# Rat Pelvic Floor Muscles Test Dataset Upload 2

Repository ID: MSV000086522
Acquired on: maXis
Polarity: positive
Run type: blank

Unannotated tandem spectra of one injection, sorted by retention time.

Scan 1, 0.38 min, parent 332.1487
+++ (over 50%): 149.0582. ++ (15 to 50%): 105.0332. + (up to 15%): 150.0603.

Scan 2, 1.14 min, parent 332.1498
+++ (over 50%): 149.0581. ++ (15 to 50%): 105.0332. + (up to 15%): 150.0624.

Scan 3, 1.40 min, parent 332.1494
+++ (over 50%): 149.0586. ++ (15 to 50%): 105.0326. + (up to 15%): 106.0366	150.0618.

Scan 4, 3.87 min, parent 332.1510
+++ (over 50%): 149.0583. ++ (15 to 50%): 105.0324. + (up to 15%): 150.0623.

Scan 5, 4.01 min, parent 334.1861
+++ (over 50%): 149.0583. ++ (15 to 50%): 105.0331. + (up to 15%): 150.0630.

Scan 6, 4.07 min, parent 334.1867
+++ (over 50%): 149.0583. ++ (15 to 50%): 105.0332	150.0626. + (up to 15%): 97.0639.

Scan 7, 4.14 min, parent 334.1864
+++ (over 50%): 149.0581. ++ (15 to 50%): 105.0326. + (up to 15%): 99.0419	150.0618.

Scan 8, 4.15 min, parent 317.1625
+++ (over 50%): 149.0589. ++ (15 to 50%): 105.0322. + (up to 15%): 106.0359	123.0782	150.0631	175.0305.

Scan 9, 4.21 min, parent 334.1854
+++ (over 50%): 149.0580. ++ (15 to 50%): 105.0335. + (up to 15%): 150.0617.

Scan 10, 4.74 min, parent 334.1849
+++ (over 50%): 149.0592. ++ (15 to 50%): 105.0331. + (up to 15%): 123.0792	137.0934	139.0744	150.0624	169.0856	195.0852.

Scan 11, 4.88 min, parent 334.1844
+++ (over 50%): 149.0579. ++ (15 to 50%): 105.0331. + (up to 15%): 106.0361	109.0633	139.0734	150.0623	195.0842.

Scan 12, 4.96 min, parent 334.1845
+++ (over 50%): 149.0580. ++ (15 to 50%): 105.0332	150.0620.

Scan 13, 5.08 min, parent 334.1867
+++ (over 50%): 149.0587. ++ (15 to 50%): 105.0326. + (up to 15%): 97.0665	101.0592	106.0362	111.0786	123.0786	150.0612	169.0860.

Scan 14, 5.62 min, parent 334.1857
+++ (over 50%): 149.0583. ++ (15 to 50%): 105.0333. + (up to 15%): 97.0640	106.0358	123.0776	131.0702	150.0635.

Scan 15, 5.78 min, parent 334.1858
+++ (over 50%): 149.0589. ++ (15 to 50%): 105.0321. + (up to 15%): 97.0651	106.0356	113.0578	123.0774	131.0700	141.0920	150.0610	151.0636.

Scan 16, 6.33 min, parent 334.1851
+++ (over 50%): 149.0590. ++ (15 to 50%): 105.0339. + (up to 15%): 79.0554	111.0792	123.0784	137.0916	150.0639	169.0857	179.1071.

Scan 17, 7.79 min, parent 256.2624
+++ (over 50%): 256.2636. + (up to 15%): 60.0441	81.0710	88.0769	95.0856	97.0611	102.0922	107.0848	116.1064	123.0794	135.0786	137.0970	179.1066	186.1819	213.0344.

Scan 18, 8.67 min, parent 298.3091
+++ (over 50%): 298.3086. + (up to 15%): 60.0474	69.0691	83.0504	85.1039	95.0854	97.0998	99.0441	102.0909	119.0841	121.0993	123.0807	123.1145	125.0205	133.0990	135.1160	137.0954	139.1115	256.2650.

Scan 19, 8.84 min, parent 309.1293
+++ (over 50%): 97.0617	109.1010	121.0981	123.0407	123.1174	181.0816	251.1217	309.1290. ++ (15 to 50%): 60.0468	81.0717	85.1006	121.0603	123.0781	137.0536	149.1324	155.0677	179.0650	193.0806	221.1093	237.1078	256.2630	307.1477.

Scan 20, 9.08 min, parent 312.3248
+++ (over 50%): 312.3250. ++ (15 to 50%): 181.0829	183.0631	310.3090. + (up to 15%): 60.0481	85.1020	95.0862	97.0649	109.0639	109.1012	123.0388	123.0783	123.1173	137.0926	138.0962	149.0586	165.0524	179.0658	184.9876	237.1064	255.1181	256.2600.

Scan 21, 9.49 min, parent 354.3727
+++ (over 50%): 354.3724. ++ (15 to 50%): 284.2936. + (up to 15%): 60.0465	81.0717	83.0857	88.0752	95.0870	109.1000	123.0784	158.1534	181.0813	209.0799	223.0921	285.2971.

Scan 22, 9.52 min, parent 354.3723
+++ (over 50%): 354.3726. ++ (15 to 50%): 284.2933. + (up to 15%): 60.0469	71.0873	88.0748	102.0915	123.0789	181.0836	209.0771	223.0920	285.2961	286.3022.

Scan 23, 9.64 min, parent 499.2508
+++ (over 50%): 123.0409	181.0818	195.0885. ++ (15 to 50%): 123.0793	137.0556	139.0726	183.0609	197.0761	209.0760	223.0948	237.1082	255.1187	267.1192	295.1464	309.1261	311.1429	497.3752. + (up to 15%): 179.0673	211.0951	235.1298	253.1023	499.2485.

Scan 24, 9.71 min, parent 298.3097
+++ (over 50%): 298.3106. ++ (15 to 50%): 109.0997. + (up to 15%): 60.0462	85.0658	85.0998	86.0694	97.0605	100.0754	107.0836	109.0627	116.1064	119.0815	121.0994	123.0799	123.1160	135.1186	137.0965	143.0856	149.1325	195.0970	209.0763	254.2783.

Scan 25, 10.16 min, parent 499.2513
+++ (over 50%): 123.0408	195.0862. ++ (15 to 50%): 121.0610	123.0783	137.0566	163.0726	165.0541	179.0667	179.1019	181.0815	183.0623	193.0838	197.0806	209.0783	223.0923	235.1313	237.1094	255.1190	499.2505. + (up to 15%): 139.0752	221.1137	497.2420.

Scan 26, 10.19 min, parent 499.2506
+++ (over 50%): 123.0405	195.0867. ++ (15 to 50%): 121.0615	137.0553	179.0664	179.1050	181.0817	183.0594	193.0831	196.0920	209.0778	223.0933	235.1290	237.1076	251.1251	255.1193. + (up to 15%): 197.0765	239.0872	239.1186	295.1469	309.1667	499.2463.

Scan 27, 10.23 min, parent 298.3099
+++ (over 50%): 298.3088. ++ (15 to 50%): 123.0797. + (up to 15%): 60.0470	83.0850	85.1002	97.0630	109.0999	111.0432	112.0544	121.0637	121.0993	123.1169	125.0574	133.1022	137.0591	137.0953	139.0746	147.1165	179.1076	181.0805	193.1210	256.2623.

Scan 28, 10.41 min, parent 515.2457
+++ (over 50%): 123.0406	195.0875. ++ (15 to 50%): 121.0613	137.0555	179.0684	181.0830	183.0626	193.0819	196.0928	197.0765	209.0775	211.0951	237.1069	239.0833	253.1023	255.1178	295.1494	313.1628	513.2674. + (up to 15%): 179.1030	221.1142	309.1667.

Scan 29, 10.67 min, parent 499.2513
+++ (over 50%): 123.0407	181.0825	195.0886. ++ (15 to 50%): 121.0624	123.0791	137.0553	177.0875	179.0662	179.1009	193.0818	197.0787	209.0779	221.1139	223.0933	237.1072	239.0903	251.1219	253.1006	255.1189	267.1200	295.1490	369.1923.

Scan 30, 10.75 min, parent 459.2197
+++ (over 50%): 123.0405	255.1185. ++ (15 to 50%): 74.0966	121.0625	125.0195	137.0569	165.0501	181.0825	183.0599	193.0834	195.0950	197.0769	209.0774	221.1091	237.1079	251.1239	269.1350	325.1622	329.1532. + (up to 15%): 123.0796	138.0613	211.0912.

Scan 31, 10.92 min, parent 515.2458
+++ (over 50%): 123.0403	195.0893. ++ (15 to 50%): 123.0789	137.0553	139.0724	179.1029	181.0833	183.0643	197.0769	209.0772	221.1137	223.0932	237.1074	239.0880	251.1254	255.1202	267.1172	325.1609	515.2530. + (up to 15%): 121.0600	179.0678	513.2648.

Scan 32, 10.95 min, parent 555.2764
+++ (over 50%): 123.0408	137.0581	181.0819	195.0888	237.1087	255.1195. ++ (15 to 50%): 121.0617	165.0516	177.0877	179.0693	193.0845	197.0794	209.0758	251.1237	253.0987	253.1391	267.1186	269.1357	295.1137	295.1493	309.1660	313.1607.

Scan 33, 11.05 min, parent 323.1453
+++ (over 50%): 323.1455. ++ (15 to 50%): 193.0802	235.1327	321.1315	321.1673. + (up to 15%): 123.0437	123.0809	163.0740	165.0863	191.0666	195.1000	207.1322	209.0790	233.1128	233.8961	237.1037	249.1094	251.1267	263.1631	265.1017	267.1246	321.1976.

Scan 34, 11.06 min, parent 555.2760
+++ (over 50%): 123.0405	137.0563	181.0824	195.0909	237.1100. ++ (15 to 50%): 121.0620	165.0517	179.0666	183.0628	193.0813	197.0773	209.0768	211.0934	235.1293	251.1237	253.1037	253.1395	255.1212	267.1203	295.1544	311.1448	553.2646.

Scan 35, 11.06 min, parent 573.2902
+++ (over 50%): 123.0402	181.0810	197.0766. ++ (15 to 50%): 137.0550	179.0661	193.0809	195.0933	209.0762	211.0883	221.1121	223.0924	237.1082	253.1398	255.1180	267.1195	269.1329	295.1506	311.1431	313.1608	329.1558	571.5059	573.2908.

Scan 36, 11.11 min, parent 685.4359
+++ (over 50%): 685.4360. + (up to 15%): 123.0406	137.0563	179.0653	181.0820	183.0612	195.0974	197.0759	209.0778	211.0918	235.1285	237.1096	253.1039	255.1176	307.1538	311.1466	323.1463	329.1583	341.1563	367.1661	369.1872	385.1819.

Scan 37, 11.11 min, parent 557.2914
+++ (over 50%): 123.0404	181.0814	195.0879	197.0760	237.1084. ++ (15 to 50%): 121.0618	137.0571	179.0683	179.1019	209.0766	211.0953	223.0920	235.1271	239.1250	251.1249	255.1175	267.1187	295.1509	311.1440	313.1591	367.2092	557.2937.

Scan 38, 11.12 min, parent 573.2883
+++ (over 50%): 123.0406	197.0776. ++ (15 to 50%): 137.0562	139.0748	165.0500	181.0835	183.0612	193.0828	195.0950	221.1143	237.1075	251.1242	253.1016	255.1160	267.1193	293.1727	295.1531	313.1594	325.1628	329.1566	443.2211	571.3074.

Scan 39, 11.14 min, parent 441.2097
+++ (over 50%): 123.0401. ++ (15 to 50%): 121.0610	137.0559	181.0819	183.0618	193.0817	195.0985	197.0775	209.0773	223.0921	235.1293	237.1077	237.1454	251.1234	255.1201	267.1178	295.1505	311.1453	313.1595	439.2321. + (up to 15%): 179.0661	439.1928.

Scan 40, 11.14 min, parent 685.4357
+++ (over 50%): 685.4364. + (up to 15%): 123.0402	137.0551	163.0715	181.0816	193.0823	195.0954	197.0767	209.0771	211.0932	221.1126	237.1096	251.1235	253.1027	255.1189	295.1494	329.1593	369.1855	381.1880	385.1838	387.2025	683.5955.

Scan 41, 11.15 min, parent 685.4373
+++ (over 50%): 685.4363. + (up to 15%): 121.0625	123.0403	137.0559	181.0800	195.0968	197.0769	209.0750	223.0898	237.1082	253.1056	255.1192	267.1185	295.1500	311.1467	323.1486	325.1634	329.1581	341.1543	369.1888	385.1828	683.5952.

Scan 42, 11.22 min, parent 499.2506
+++ (over 50%): 123.0397	181.0820	195.0939. ++ (15 to 50%): 121.0617	137.0555	139.0744	179.0657	179.1017	183.0609	193.0828	197.0764	209.0766	211.0932	221.1143	223.0930	235.1291	251.1224	253.1032	255.1182	267.1201	295.1524	309.1655.

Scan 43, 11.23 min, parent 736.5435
+++ (over 50%): 74.0972. ++ (15 to 50%): 123.0408	137.0571	181.0830	193.0820	197.0764	209.0787	237.1080	255.1197	271.1142	329.1573	341.1560. + (up to 15%): 179.0648	211.0930	223.0912	251.1261	267.1184	283.1163	343.1733	381.1855	383.2016	411.1974.

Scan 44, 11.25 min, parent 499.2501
+++ (over 50%): 123.0407	181.0822. ++ (15 to 50%): 121.0615	137.0572	165.0511	177.0867	179.0679	179.1016	183.0615	193.0809	195.0916	197.0771	209.0768	223.0936	237.1072	251.1233	253.1051	255.1196	267.1208	309.1674	311.1451	369.1841.

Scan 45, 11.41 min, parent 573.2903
+++ (over 50%): 123.0412	137.0566	181.0825	195.0980	197.0781	255.1176. ++ (15 to 50%): 183.0623	193.0820	209.0767	223.0912	237.1082	239.1220	251.1256	253.1393	267.1180	269.1338	295.1511	311.1460	313.1623	329.1572	571.2957	571.5007.

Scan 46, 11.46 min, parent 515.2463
+++ (over 50%): 123.0404	137.0563	181.0837. ++ (15 to 50%): 74.0969	121.0619	165.0517	177.0860	179.0667	179.1042	183.0613	193.0820	195.0954	197.0780	209.0787	211.0920	223.0948	237.1094	251.1232	253.1020	255.1208	267.1240. + (up to 15%): 253.1380.

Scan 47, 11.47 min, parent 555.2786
+++ (over 50%): 123.0409	137.0571	181.0823	195.0964	209.0789	237.1113. ++ (15 to 50%): 179.1037	183.0613	193.0823	211.0930	223.0905	251.1243	253.1023	255.1202	267.1201	277.1434	293.1368	295.1510	309.1301	311.1484	313.1601	351.1765.

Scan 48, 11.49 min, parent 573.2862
+++ (over 50%): 123.0401	137.0562	181.0816. ++ (15 to 50%): 179.0648	183.0625	195.0963	197.0784	209.0787	237.1087	239.0899	239.1236	253.1387	255.1189	267.1191	269.1347	295.1509	311.1462	313.1628	325.1592	329.1575	571.4651	571.5085.

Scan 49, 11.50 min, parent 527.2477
+++ (over 50%): 123.0411	209.0775. ++ (15 to 50%): 121.0620	137.0569	177.0882	181.0819	193.0818	195.0960	197.0770	207.1004	211.0956	223.0909	237.1093	239.0894	267.1198	283.1135	295.1505	311.1483	325.1605	527.2432. + (up to 15%): 183.0614	255.1196.

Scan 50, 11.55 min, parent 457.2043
+++ (over 50%): 123.0393	137.0563	181.0826	197.0779	255.1182. ++ (15 to 50%): 74.0977	121.0621	165.0508	179.0651	183.0600	193.0834	195.0958	209.0769	211.0928	221.1134	237.1077	251.1217	267.1184	269.1346	325.1587	329.1590	455.2233.

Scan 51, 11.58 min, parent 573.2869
+++ (over 50%): 123.0399	137.0561	181.0816	195.0982	197.0769	237.1104	255.1208. ++ (15 to 50%): 179.0645	183.0636	209.0761	211.0916	223.0939	251.1238	253.1023	253.1418	267.1228	309.1636	311.1490	313.1602	329.1553	571.4975	573.2900.

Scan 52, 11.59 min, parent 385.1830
+++ (over 50%): 123.0407	181.0821	183.0609	255.1192. ++ (15 to 50%): 74.0971	121.0621	125.0193	137.0556	138.0644	179.0668	197.0775	223.0919	225.0727	237.1069. + (up to 15%): 123.0812	139.0732	165.0506	179.1026	193.0852	195.0963	253.1019	385.1838.

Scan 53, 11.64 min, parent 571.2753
+++ (over 50%): 123.0410	181.0820	195.0946	255.1197. ++ (15 to 50%): 121.0618	137.0553	177.0877	179.0650	197.0771	209.0776	211.0936	221.1120	223.0921	237.1084	251.1233	253.1048	253.1408	267.1200	295.1488	313.1599	325.1619	329.1577.

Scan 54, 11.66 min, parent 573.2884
+++ (over 50%): 123.0409	197.0763. ++ (15 to 50%): 121.0612	137.0552	179.1034	181.0833	183.0610	193.0825	195.0951	209.0770	237.1106	239.1250	251.1254	253.1058	255.1191	267.1167	295.1507	311.1499	327.1430	329.1581	369.1874	571.3038.

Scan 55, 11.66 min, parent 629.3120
+++ (over 50%): 123.0406	137.0561	181.0826	209.0769	255.1196	313.1629	329.1562. ++ (15 to 50%): 183.0618	193.0814	195.0956	197.0793	223.0921	237.1080	253.1013	267.1170	295.1500	309.1306	311.1467	323.1452	325.1649	327.1423	341.1555.

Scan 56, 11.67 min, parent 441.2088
+++ (over 50%): 123.0408	181.0819	237.1078. ++ (15 to 50%): 121.0626	137.0560	139.0721	177.0882	179.1020	183.0603	193.0807	195.0994	197.0772	209.0772	223.0912	237.1457	251.0883	251.1222	255.1190	283.1158	309.1259	311.1460	439.2309.

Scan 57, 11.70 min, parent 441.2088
+++ (over 50%): 123.0406	181.0813. ++ (15 to 50%): 74.0964	121.0607	137.0549	163.0724	177.0879	179.1024	183.0611	193.0832	195.0992	197.0762	209.0789	223.0918	235.1265	237.1084	237.1469	251.1243	255.1188	267.1192	311.1473	439.2278.

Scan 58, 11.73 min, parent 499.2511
+++ (over 50%): 123.0410	181.0834	237.1081. ++ (15 to 50%): 74.0964	121.0607	137.0567	179.0670	183.0613	193.0821	195.0947	197.0770	209.0762	223.0919	235.1299	237.1439	253.1045	255.1189	267.1191	293.1384	295.1507	369.1871	499.2537.

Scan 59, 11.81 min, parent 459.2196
+++ (over 50%): 123.0412	137.0560	181.0828	183.0611	255.1188. ++ (15 to 50%): 74.0973	121.0598	138.0643	165.0524	195.0976	197.0766	253.1035	253.1411	269.1324	329.1555	457.2424	457.3215. + (up to 15%): 179.0669	193.0823	237.1095	267.1193	295.1523.

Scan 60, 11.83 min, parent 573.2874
+++ (over 50%): 123.0406	137.0557	181.0833	197.0765	255.1207. ++ (15 to 50%): 183.0611	193.0831	195.0990	209.0782	211.0936	221.1134	237.1096	239.1239	251.1238	253.1374	267.1154	295.1513	311.1431	313.1646	329.1571	571.5016	573.2889.

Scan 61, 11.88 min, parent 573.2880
+++ (over 50%): 123.0407	137.0566	181.0831	255.1200	329.1564. ++ (15 to 50%): 138.0621	183.0614	195.0970	197.0791	209.0783	211.0940	221.1114	223.0938	237.1102	251.1246	253.1002	283.1128	295.1492	311.1470	325.1616	571.4627	573.2943.

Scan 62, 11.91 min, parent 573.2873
+++ (over 50%): 123.0406	181.0829	197.0777. ++ (15 to 50%): 137.0557	165.0518	183.0612	193.0844	195.0952	209.0770	223.0957	237.1092	237.1437	239.1271	251.1233	255.1210	269.1347	295.1481	311.1470	329.1568	383.2067	571.2665	573.2927.

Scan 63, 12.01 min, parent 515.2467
+++ (over 50%): 123.0407	181.0819. ++ (15 to 50%): 137.0561	165.0513	179.0649	183.0586	193.0820	195.0950	197.0787	209.0771	211.0934	221.1142	223.0938	237.1077	253.1054	255.1189	267.1194	325.1617	513.2678. + (up to 15%): 251.1261	271.1144	383.2019.

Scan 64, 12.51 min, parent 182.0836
+++ (over 50%): 113.9627. ++ (15 to 50%): 71.9300	72.9373	90.9474	97.9685	118.9417	123.0786	130.9654	131.9737	136.9518	141.9582	148.9740. + (up to 15%): 89.9384	102.9479	112.9555	115.9792	116.9707	117.9408	128.9369	140.9495	154.9646	159.9674.
